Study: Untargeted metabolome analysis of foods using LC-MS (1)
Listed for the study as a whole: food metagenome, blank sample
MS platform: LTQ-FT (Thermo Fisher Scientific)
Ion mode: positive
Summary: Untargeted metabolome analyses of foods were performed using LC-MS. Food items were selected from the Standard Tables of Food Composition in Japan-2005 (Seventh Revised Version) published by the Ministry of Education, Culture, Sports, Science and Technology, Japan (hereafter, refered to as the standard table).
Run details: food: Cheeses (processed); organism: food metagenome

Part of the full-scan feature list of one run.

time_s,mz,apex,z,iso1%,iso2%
2957,1021.554,4.2e5,-,-,-
2957,1122.354,2.7e5,-,-,-
2957,675.750,2.7e5,-,-,-
2957,1020.548,2.5e5,-,-,-
2961,1278.700,1.0e6,3,118,-
2961,937.765,9.7e5,-,-,-
2961,1004.588,8.0e5,2,111,-
2961,1020.800,6.9e5,2,100,-
2961,670.058,5.8e5,-,-,-
2961,670.723,3.8e5,-,-,-
2961,938.254,3.1e5,-,-,-
2961,999.038,3.0e5,-,-,-
2961,613.689,1.6e5,-,-,-
2966,820.920,1.1e6,2,72,-
2966,846.068,1.8e5,-,-,-
2970,981.033,1.2e6,2,119,-
2970,929.510,9.2e5,3,127,-
2970,900.831,8.3e5,-,-,-
2970,837.799,7.2e5,3,141,-
2970,1256.701,6.6e5,-,-,-
2970,588.374,3.7e5,-,-,-
2973,795.428,8.8e5,-,-,-
2973,930.513,6.1e5,-,-,-
2973,928.501,6.0e5,-,-,-
2973,795.139,5.3e5,-,-,-
2973,901.165,5.0e5,3,132,-
2973,920.175,3.1e5,-,-,-
2976,674.486,1.4e5,-,-,-
2985,899.283,1.2e6,-,-,-
2985,1043.583,4.5e5,2,153,-
2985,696.728,2.5e5,-,-,-
2989,356.218,2.6e5,-,-,-
2994,941.754,1.2e6,-,-,-
2994,1028.057,6.5e5,-,-,-
2999,866.135,1.2e6,-,-,-
2999,1027.805,7.9e5,-,-,-
3004,1039.559,1.2e6,-,-,-
3004,866.302,1.1e6,-,-,-
3004,1022.911,6.4e5,3,118,-
3004,687.385,4.1e5,3,120,-
3004,980.252,3.3e5,-,-,-
3009,773.419,1.3e6,1,71,-
3009,843.095,5.8e5,-,-,-
3009,971.530,5.2e5,-,-,-
3009,964.817,5.1e5,-,-,-
3009,959.678,4.5e5,-,-,-
3009,747.080,3.5e5,-,-,-
3009,561.195,3.4e5,-,-,-
3009,677.022,3.4e5,-,-,-
3009,563.833,2.9e5,-,-,-
3009,610.563,2.3e5,-,-,-
3014,970.773,3.7e5,2,125,-
3014,1381.007,3.0e5,-,-,-
3019,658.044,1.2e6,3,131,-
3019,1031.312,5.7e5,2,73,-
3024,752.942,7.3e5,2,108,-
3029,1078.338,1.2e6,-,-,-
3029,689.044,1.1e6,-,-,-
3029,948.019,2.5e5,-,-,-
3033,1050.037,1.0e6,2,64,-
3033,1050.293,8.7e5,-,-,-
3033,1007.555,4.1e5,-,-,-
3038,814.445,8.6e5,-,-,-
3038,1045.072,6.5e5,2,107,-
3038,785.440,5.8e5,2,98,-
3038,685.427,4.1e5,-,-,-
3038,612.645,3.0e5,-,-,-
3038,673.219,2.2e5,-,-,-
3038,1122.655,1.4e5,-,-,-
3038,1023.288,1.3e5,-,-,-
3041,814.244,1.2e6,-,-,-
3041,882.502,1.1e6,2,108,-
3041,796.035,9.1e5,-,-,-
3041,797.037,8.5e5,-,-,-
3041,813.442,7.2e5,-,-,-
3041,677.537,5.1e5,-,-,-
3041,1021.059,4.2e5,2,111,-
3041,452.153,3.9e5,-,-,-
3041,560.321,3.4e5,-,-,-
3041,451.709,3.4e5,-,-,-
3041,999.291,2.4e5,-,-,-
3044,555.286,5.0e5,-,-,-
3044,1120.601,2.9e5,-,-,-
3048,1006.546,4.1e5,-,-,-
3048,1030.286,3.3e5,-,-,-
3048,999.555,3.2e5,-,-,-
3048,1026.281,2.3e5,-,-,-
3052,1099.608,2.3e5,-,-,-
3057,1139.634,5.0e5,1,49,-
3057,887.478,4.0e5,-,-,-
3057,1019.566,2.1e5,-,-,-
3057,1020.802,2.1e5,-,-,-
3061,990.338,1.1e6,-,-,-
3061,990.541,1.1e6,-,-,-
3061,990.738,8.8e5,-,-,-
3061,753.346,8.5e5,-,-,-
3061,1289.028,8.1e5,-,-,-
3061,967.273,7.3e5,2,59,-
3061,1095.624,6.8e5,2,121,-
3061,990.138,6.7e5,-,-,-
3061,825.447,4.5e5,-,-,-
3061,884.473,3.3e5,-,-,-
3061,933.848,3.0e5,-,-,-
3067,1117.851,7.4e5,2,131,-
3067,825.781,3.2e5,-,-,-
3067,825.280,2.4e5,3,185,-
3067,1295.389,1.1e5,-,-,-
3070,1118.098,1.1e6,-,-,-
3070,613.793,6.3e5,2,48,-
3070,1118.599,6.0e5,-,-,-
3070,1166.580,2.2e5,-,-,-
3075,726.405,5.2e5,-,-,-
3075,922.545,4.2e5,-,-,-
3075,939.510,1.9e5,-,-,-
3075,615.365,1.5e5,-,-,-
3079,1056.073,1.3e6,-,-,-
3079,904.834,5.0e5,-,-,-
3079,1055.820,4.7e5,-,-,-
3079,1034.316,3.2e5,2,70,-
3079,1034.570,2.5e5,-,-,-
3084,919.490,2.3e5,-,-,-
3089,706.368,7.6e5,-,-,-
3089,920.515,6.4e5,-,-,-
3089,1379.771,5.1e5,-,-,-
3089,734.903,4.7e5,2,65,-
3089,932.812,3.3e5,-,-,-
3093,1121.080,1.0e6,-,-,-
3093,1109.570,8.8e5,-,-,-
3093,1121.586,6.3e5,-,-,-
3093,1120.829,6.2e5,2,110,-
3093,673.223,1.7e5,-,-,-
3097,788.401,3.6e5,-,-,-
3097,964.826,3.6e5,-,-,-
3097,562.071,3.3e5,-,-,-
3097,962.238,3.2e5,-,-,-
3097,517.714,3.1e5,-,-,-
3097,677.018,3.0e5,-,-,-
3097,1146.121,2.7e5,-,-,-
3097,612.643,2.7e5,-,-,-
3097,1122.336,2.6e5,-,-,-
3097,1051.811,2.6e5,3,225,-
3097,806.415,1.5e5,-,-,-
3097,1125.852,1.2e5,-,-,-
3102,767.950,5.7e5,2,115,-
3102,967.407,2.7e5,-,-,-
3106,1236.678,4.4e5,-,-,-
3106,481.133,1.7e5,-,-,-
3109,752.106,1.3e6,3,122,-
3109,791.949,1.0e6,2,52,-
3109,1336.249,8.8e5,2,153,-
3109,801.959,6.1e5,-,-,-
3109,903.801,5.4e5,-,-,-
3114,891.169,5.2e5,3,147,-
3114,1165.636,4.4e5,1,29,-
3114,764.431,3.7e5,-,-,-
3114,1166.307,2.9e5,-,-,-
3119,1167.153,1.1e6,2,133,-
3119,684.888,3.4e5,-,-,-
3119,1170.133,2.7e5,-,-,-
3119,937.860,1.8e5,-,-,-
3119,751.757,8.1e4,-,-,-
3124,1280.697,1.3e6,3,127,-
3124,1102.248,1.1e6,3,121,-
3124,920.500,9.6e5,1,54,-
3124,960.772,8.5e5,2,84,-
3124,961.019,8.3e5,-,-,-
3124,1281.687,8.1e5,-,-,-
3124,1003.543,4.6e5,2,87,-
3124,961.523,4.3e5,-,-,-
3124,460.754,4.1e5,-,-,-
3124,1282.034,4.1e5,-,-,-
3124,960.524,4.0e5,-,-,-
3124,827.187,3.2e5,-,-,-
3124,827.438,2.7e5,-,-,-
3124,790.739,2.2e5,3,105,-
3124,938.531,7.4e4,-,-,-
3129,1205.333,4.1e5,-,-,-
3129,1287.034,2.5e5,-,-,-
3129,753.752,1.3e5,3,114,-
3134,898.993,6.5e5,-,-,-
3134,899.997,6.3e5,-,-,-
3134,1149.360,4.3e5,2,85,-
3134,1203.995,3.2e5,3,264,-
3134,1149.608,3.2e5,-,-,-
3134,1036.106,2.2e5,-,-,-
3134,840.438,2.1e5,2,104,-
3134,1205.668,1.9e5,-,-,-
3134,1130.130,1.7e5,2,149,-
3139,908.521,1.1e6,3,165,-
3139,932.529,8.0e5,1,54,25
3139,656.342,7.4e5,1,40,-
3139,1128.108,6.6e5,1,58,-
3139,1362.277,4.8e5,2,148,-
3139,655.345,4.0e5,-,-,-
3139,466.767,2.2e5,-,-,-
3139,1310.690,1.9e5,-,-,-
3139,987.031,1.6e5,-,-,-
3143,970.013,1.0e6,2,110,-
3143,647.341,2.1e5,-,-,-
3143,690.741,1.4e5,3,98,-
3146,866.508,8.0e5,2,91,-
3146,1011.049,6.4e5,2,63,-
3146,848.968,3.5e5,-,-,-
3146,888.852,3.2e5,-,-,-
3150,879.508,1.3e6,3,145,-
3150,859.506,9.0e5,2,92,-
3150,1010.799,5.3e5,2,101,-
3150,966.533,3.1e5,-,-,-
3150,989.294,2.4e5,-,-,-
3150,989.544,2.2e5,-,-,-
3154,1318.759,5.9e5,1,110,-
3154,1095.593,2.8e5,1,68,-
3154,561.638,9.2e4,-,-,-
3159,1118.858,7.4e5,1,23,-
3159,949.272,6.9e5,-,-,-
3159,892.084,6.7e5,-,-,-
3159,1151.616,2.9e5,-,-,-
3159,843.093,2.4e5,-,-,-
3159,750.200,1.9e5,-,-,-
3159,563.832,1.2e5,-,-,-
3159,1153.603,7.4e4,-,-,-
3164,1118.357,1.2e6,1,33,-
3164,1118.109,9.1e5,2,120,-
3164,949.524,6.9e5,-,-,-
3164,1265.026,6.7e5,3,190,-
3164,927.515,5.4e5,2,83,-
3164,949.026,3.4e5,-,-,-
3164,1117.862,3.3e5,-,-,-
3164,927.265,3.3e5,2,175,-
3164,950.015,2.8e5,-,-,-
3164,1127.340,2.3e5,2,121,-
3164,1123.849,1.7e5,-,-,-
3164,959.662,1.7e5,-,-,-
3164,1120.088,1.6e5,-,-,-
3169,912.989,5.1e5,2,122,-
3169,1236.011,5.0e5,3,198,-
3169,701.875,2.8e5,2,62,-
3169,752.715,1.0e5,-,-,-
3169,734.909,8.9e4,-,-,-
3174,965.521,4.3e5,-,-,-
3174,1150.168,2.7e5,-,-,-
3174,1113.121,1.9e5,-,-,-
3174,753.389,1.5e5,1,77,-
3179,1052.548,9.7e5,1,62,-
3179,526.777,5.0e5,2,55,-
3179,1028.047,2.8e5,2,133,-
3183,1329.709,7.1e5,-,-,-
3183,997.786,3.9e5,-,-,-
3183,998.035,2.0e5,-,-,-
3189,997.548,4.0e5,-,-,-
3189,1232.015,3.3e5,-,-,-
3189,1231.676,3.3e5,-,-,-
3189,868.131,1.8e5,-,-,-
3189,492.246,1.8e5,-,-,-
3189,1232.694,1.5e5,-,-,-
3189,1261.675,1.0e5,-,-,-
3194,1109.114,1.0e6,-,-,-
3194,1155.980,2.7e5,-,-,-
3194,1077.808,1.1e5,-,-,-
3194,985.511,8.0e4,-,-,-
3197,1063.828,1.3e6,-,-,-
3197,1153.373,6.6e5,-,-,-
3197,817.999,4.5e5,2,96,-
3197,1155.640,2.9e5,-,-,-
3197,1117.841,2.6e5,-,-,-
3197,1120.361,8.3e4,-,-,-
3202,1294.702,7.1e5,-,-,-
3202,1294.378,7.0e5,1,59,-
3202,1017.304,6.1e5,-,-,-
3202,971.027,5.2e5,2,91,-
3202,971.279,5.1e5,2,63,-
3202,1006.538,2.6e5,-,-,-
3202,1117.605,2.4e5,-,-,-
3202,1300.698,1.8e5,-,-,-
3202,450.503,6.9e4,-,-,-
3207,937.874,1.2e6,3,147,-
3207,1295.037,5.0e5,-,-,-
3207,700.402,4.3e5,-,-,-
3207,1047.560,3.6e5,-,-,-
3207,540.328,2.2e5,-,-,-
3212,931.757,1.0e6,-,-,-
3212,1248.013,6.9e5,-,-,-
3212,1093.147,6.6e5,-,-,-
3212,728.760,4.1e5,3,118,-
3217,978.492,5.2e5,1,52,-
3222,1280.706,1.1e6,3,197,-
3222,1067.834,7.9e5,2,69,-
3222,960.783,3.2e5,-,-,-
3222,1068.852,2.1e5,-,-,-
3222,673.222,1.8e5,-,-,-
3222,846.067,1.5e5,3,218,-
3222,1021.808,1.4e5,-,-,-
3228,765.817,1.1e6,-,-,-
3228,765.617,1.1e6,-,-,-
3228,688.373,1.0e6,2,71,-
3228,766.018,9.0e5,-,-,-
3228,961.027,8.2e5,2,82,-
3228,1068.083,8.1e5,-,-,-
3228,961.278,8.0e5,2,62,-
3228,1044.304,6.4e5,-,-,-
3228,766.219,5.2e5,-,-,-
3228,1068.583,4.0e5,-,-,-
3228,970.499,3.9e5,-,-,-
3228,1021.558,3.7e5,-,-,-
3228,690.551,3.5e5,-,-,-
3228,964.821,3.1e5,-,-,-
3228,967.429,2.8e5,-,-,-
3228,519.209,2.6e5,-,-,-
3228,614.739,2.6e5,-,-,-
3228,1120.599,2.2e5,-,-,-
3228,561.192,2.1e5,-,-,-
3228,677.020,1.8e5,-,-,-
3228,748.637,1.6e5,-,-,-
3228,1125.863,1.4e5,-,-,-
3232,765.417,4.9e5,-,-,-
3232,970.245,3.1e5,2,157,-
3232,612.644,2.6e5,-,-,-
3232,1288.663,2.2e5,-,-,-
3232,1127.633,2.1e5,-,-,-
3232,847.063,1.5e5,-,-,-
3237,1293.339,2.4e5,-,-,-
3237,1013.312,2.4e5,-,-,-
3242,1287.054,3.8e5,-,-,-
3246,1020.529,3.6e5,-,-,-
3246,1020.276,2.9e5,-,-,-
3246,1010.787,2.6e5,-,-,-
3246,1017.059,1.1e5,-,-,-
3249,1011.307,6.6e5,-,-,-
3249,1165.628,3.8e5,-,-,-
3249,1011.804,3.5e5,2,75,-
3249,583.318,2.8e5,-,-,-
3249,1016.783,2.3e5,-,-,-
3249,1012.552,2.0e5,-,-,-
3249,1021.295,1.9e5,-,-,-
3249,1122.358,1.8e5,-,-,-
3249,1020.020,1.8e5,-,-,-
3253,805.641,1.0e6,-,-,-
3253,805.841,8.6e5,-,-,-
3253,806.042,8.3e5,-,-,-
3253,806.243,5.7e5,-,-,-
3253,670.867,4.0e5,-,-,-
3253,805.438,2.9e5,-,-,-
3253,962.240,2.5e5,-,-,-
3253,1060.299,2.4e5,2,105,-
3253,516.971,2.0e5,-,-,-
3253,447.929,5.3e4,-,-,-
3257,788.635,1.1e6,-,-,-
3257,788.234,1.0e6,-,-,-
3257,788.034,6.0e5,1,52,-
3257,1011.054,6.0e5,2,100,-
3257,978.487,3.5e5,-,-,-
3257,843.092,2.9e5,-,-,-
3257,750.204,2.2e5,-,-,-
3257,560.319,2.0e5,-,-,-
3257,447.264,1.9e5,-,-,-
3257,839.163,1.5e5,-,-,-
3257,483.073,1.1e5,-,-,-
3257,1060.027,8.8e4,-,-,-
3261,989.550,6.0e5,1,24,-
3261,1060.560,3.3e5,-,-,-
3261,656.363,2.0e5,-,-,-
3261,1061.057,1.8e5,-,-,-
3261,518.463,1.2e5,-,-,-
3265,1319.718,1.0e6,-,-,-
3265,989.800,5.8e5,-,-,-
3265,788.831,4.0e5,-,-,-
3265,989.055,2.3e5,-,-,-
3270,1270.714,1.3e6,-,-,-
3270,1327.726,1.1e6,-,-,-
3270,952.032,1.0e6,-,-,-
3270,1327.397,1.0e6,-,-,-
3270,953.034,1.0e6,-,-,-
3270,1328.053,9.6e5,-,-,-
3270,995.795,5.1e5,2,121,-
3270,1324.729,4.6e5,-,-,-
3270,1274.731,3.9e5,3,221,-
3270,995.547,2.7e5,-,-,-
3270,934.842,1.2e5,-,-,-
3273,996.045,6.4e5,2,63,-
3273,1281.036,2.7e5,-,-,-
3273,1281.383,2.7e5,-,-,-
3273,1034.559,2.3e5,-,-,-
3273,994.530,1.2e5,-,-,-
3278,895.457,6.1e5,1,49,-
3278,784.386,5.3e5,2,83,-
3278,1455.808,4.1e5,-,-,-
3278,900.414,2.7e5,-,-,-
3278,440.220,2.4e5,-,-,-
3278,856.463,1.7e5,-,-,-
3278,960.776,1.5e5,-,-,-
3278,976.209,9.7e4,-,-,-
3282,1280.706,2.6e5,1,66,-
3282,833.425,1.8e5,2,113,-
3282,961.019,1.3e5,-,-,-
3282,746.357,8.5e4,-,-,-
3282,961.278,8.2e4,-,-,-
3286,1002.062,1.2e6,-,-,-
3286,1012.044,1.2e5,-,-,-
3286,613.819,9.6e4,-,-,-
3286,994.031,8.4e4,-,-,-
